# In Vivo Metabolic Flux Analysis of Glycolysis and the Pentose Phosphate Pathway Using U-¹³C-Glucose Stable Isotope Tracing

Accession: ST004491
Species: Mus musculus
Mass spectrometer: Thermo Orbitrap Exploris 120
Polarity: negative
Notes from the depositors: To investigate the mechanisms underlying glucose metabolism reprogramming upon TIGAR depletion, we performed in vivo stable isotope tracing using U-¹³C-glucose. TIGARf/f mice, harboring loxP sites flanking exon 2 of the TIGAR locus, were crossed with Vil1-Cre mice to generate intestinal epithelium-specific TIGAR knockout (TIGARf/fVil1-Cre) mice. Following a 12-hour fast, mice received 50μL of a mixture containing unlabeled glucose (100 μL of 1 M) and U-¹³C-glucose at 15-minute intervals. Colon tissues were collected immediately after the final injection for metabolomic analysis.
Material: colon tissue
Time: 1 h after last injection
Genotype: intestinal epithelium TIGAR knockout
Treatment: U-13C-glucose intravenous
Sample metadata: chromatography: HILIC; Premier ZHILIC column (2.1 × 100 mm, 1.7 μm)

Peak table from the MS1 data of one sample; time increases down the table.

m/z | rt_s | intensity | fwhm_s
129.0194 | 184 | 6.7e5 | 3
170.8333 | 184 | 4.9e5 | 3
74.0247 | 184 | 2.4e5 | 2
154.9474 | 184 | 2.0e5 | 11
134.0473 | 185 | 2.1e5 | 4
112.0517 | 185 | 4.1e5 | 4
91.0311 | 185 | 2.6e5 | 4
194.9059 | 185 | 7.3e5 | 9
344.0602 | 185 | 3.4e5 | 4
322.0784 | 186 | 6.2e5 | 4
262.0697 | 186 | 3.0e5 | 4
265.0443 | 186 | 2.1e5 | 3
163.0401 | 186 | 3.4e5 | 3
74.0248 | 186 | 3.0e5 | 2
202.0486 | 186 | 2.9e5 | 4
218.0225 | 186 | 2.6e5 | 4
116.0354 | 186 | 2.2e5 | 3
87.0087 | 186 | 2.0e5 | 3
114.0561 | 186 | 5.1e5 | 4
170.8333 | 186 | 3.8e5 | 2
136.8919 | 187 | 3.6e5 | 1
116.9286 | 187 | 1.5e6 | 11
146.9660 | 187 | 9.6e5 | 4
116.0717 | 187 | 4.1e5 | 1
116.0718 | 188 | 3.6e5 | 1
176.9811 | 189 | 2.1e5 | 7
170.8333 | 189 | 5.2e5 | 4
136.8919 | 189 | 3.2e5 | 2
141.0170 | 190 | 1.3e6 | 11
158.9391 | 190 | 4.9e5 | 8
116.9725 | 190 | 2.8e5 | 6
116.0717 | 190 | 3.3e5 | 2
142.9986 | 190 | 3.0e5 | 4
112.0517 | 190 | 4.2e5 | 4
360.0715 | 191 | 7.2e5 | 3
91.0311 | 191 | 2.2e5 | 4
181.0718 | 191 | 2.6e5 | 1
236.9713 | 191 | 2.5e5 | 32
143.9915 | 191 | 2.1e5 | 6
283.0286 | 192 | 5.1e5 | 7
92.9280 | 192 | 2.1e5 | 6
168.8363 | 192 | 5.5e5 | 7
181.0718 | 192 | 3.5e5 | 2
121.9441 | 193 | 2.3e5 | 4
92.9280 | 193 | 8.1e5 | 1
119.9470 | 193 | 6.0e5 | 1
176.9811 | 193 | 4.2e5 | 2
190.8593 | 193 | 2.4e5 | 1
144.8664 | 193 | 3.9e5 | 3
146.8635 | 193 | 2.3e5 | 3
177.9031 | 193 | 2.0e5 | 2
99.0087 | 194 | 9.0e5 | 1
189.8614 | 194 | 5.7e5 | 1
199.8050 | 194 | 5.6e5 | 3
112.0517 | 194 | 4.4e5 | 7
143.8685 | 194 | 3.0e5 | 1
191.8587 | 194 | 2.9e5 | 1
156.9119 | 194 | 1.8e6 | 1
128.0354 | 194 | 1.7e6 | 3
173.0091 | 194 | 1.4e6 | 2
168.8362 | 194 | 1.3e6 | 3
132.9002 | 194 | 1.1e6 | 2
197.8079 | 194 | 9.9e5 | 4
174.8291 | 194 | 4.8e5 | 3
112.9881 | 194 | 2.8e5 | 5
206.9745 | 194 | 2.4e5 | 1
275.9959 | 194 | 2.2e5 | 2
174.8271 | 194 | 2.2e5 | 3
210.9464 | 194 | 2.2e5 | 1
200.8062 | 194 | 1.2e6 | 2
152.9366 | 194 | 1.1e6 | 2
215.0328 | 194 | 1.1e6 | 11
221.9580 | 194 | 5.3e5 | 1
217.0298 | 194 | 3.7e5 | 5
216.0362 | 194 | 3.0e5 | 11
223.9552 | 194 | 3.0e5 | 2
218.0429 | 194 | 2.8e5 | 4
248.9769 | 194 | 2.4e5 | 2
217.0394 | 194 | 2.4e5 | 4
234.8023 | 194 | 2.0e5 | 2
94.9250 | 195 | 1.9e6 | 1
202.0788 | 195 | 1.2e6 | 11
217.0829 | 195 | 8.2e5 | 1
198.8091 | 195 | 7.2e5 | 2
203.0866 | 195 | 7.1e5 | 6
176.8591 | 195 | 4.3e5 | 2
201.0709 | 195 | 4.0e5 | 5
224.8120 | 195 | 3.7e5 | 2
165.8392 | 195 | 3.2e5 | 1
268.8010 | 195 | 3.1e5 | 2
150.8867 | 195 | 2.0e5 | 3
177.8599 | 195 | 7.2e5 | 4
179.8601 | 195 | 5.6e5 | 10
202.8032 | 195 | 4.5e5 | 3
219.8454 | 195 | 3.2e5 | 1
257.8192 | 195 | 2.8e5 | 2
255.8221 | 195 | 2.6e5 | 3
284.7749 | 195 | 2.6e5 | 2
179.9555 | 195 | 2.6e5 | 4
270.7979 | 195 | 2.1e5 | 3
